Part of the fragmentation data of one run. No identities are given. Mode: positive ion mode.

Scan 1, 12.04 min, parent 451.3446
205.1292 11
223.1850 15
251.1924 20
268.2943 16
297.1403 18
336.0616 16
361.3962 16
363.4200 12
369.0898 46
377.1839 11
391.4236 25
392.3554 100
393.3168 20
413.4987 14
415.5104 17
432.4148 22
433.0519 11
433.6756 40

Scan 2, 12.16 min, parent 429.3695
271.2802 11
288.0514 8
288.9695 9
305.2287 9
341.1193 100
341.9413 10
345.1294 9
347.1209 10
358.9455 10
369.0519 11
371.3007 24
383.4058 15
393.9110 10
397.3003 10
399.1406 8
410.8411 15
411.4907 39
412.2970 27

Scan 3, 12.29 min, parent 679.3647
177.1855 3
221.1537 3
265.2282 2
266.2460 3
291.2797 5
323.3853 2
335.3719 3
397.2315 3
574.5915 3
576.6796 3
617.7633 4
660.5137 20
661.5292 100
662.5121 73

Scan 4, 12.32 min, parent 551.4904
475.4625 23
493.4558 100

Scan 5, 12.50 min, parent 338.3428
256.2643 15
338.3426 100

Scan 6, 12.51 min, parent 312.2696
102.0913 1
269.2677 1
283.2832 1
312.2704 100

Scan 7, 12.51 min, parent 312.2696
102.1425 10
121.0934 10
125.1255 5
158.0790 8
181.1942 4
200.0408 6
219.1702 7
227.1534 10
239.2805 11
242.2087 6
252.1457 21
256.2476 6
268.3337 100
276.1895 4
283.3099 19
284.3242 11
294.3036 64
295.3021 7

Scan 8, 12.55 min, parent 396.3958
160.1969 100
209.8543 81
275.8134 88
308.0210 96
323.9856 98
382.7599 92

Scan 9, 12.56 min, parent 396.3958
106.0968 15
146.1615 16
158.1403 12
217.2524 18
218.2018 12
227.1824 13
254.0603 10
268.3318 12
307.3421 14
316.3345 20
328.2896 11
329.2334 26
330.9853 12
336.2963 63
339.2528 14
360.2657 24
377.7190 19
379.4082 100

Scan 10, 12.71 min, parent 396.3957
124.1655 51
129.0616 67
162.9503 53
164.9561 51
172.0086 51
241.8116 52
336.3279 100
372.0838 72
385.6861 57

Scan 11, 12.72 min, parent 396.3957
109.1132 14
137.1449 10
235.0879 10
250.1583 13
269.2502 13
276.2718 17
297.1310 13
324.3348 25
326.2738 12
329.3344 11
336.3888 43
337.3826 15
338.3665 27
352.3214 19
353.4159 12
361.2463 13
378.2769 100
379.4199 46

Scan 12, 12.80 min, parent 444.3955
246.2215 66
305.3026 20
312.3395 22
313.1905 13
340.0530 67
356.3815 16
359.3038 28
361.7667 15
362.9417 38
384.8253 37
386.2892 37
396.4278 14
400.1984 23
402.4787 18
416.3735 26
425.7114 59
426.4451 100
427.3875 91

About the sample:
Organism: Homo sapiens
MS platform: LTQ Orbitrap Velos
Material: cells
Time: 48 h
Treatment: viral protein NSP4 plasmid
Strain: HEK293T
Dataset: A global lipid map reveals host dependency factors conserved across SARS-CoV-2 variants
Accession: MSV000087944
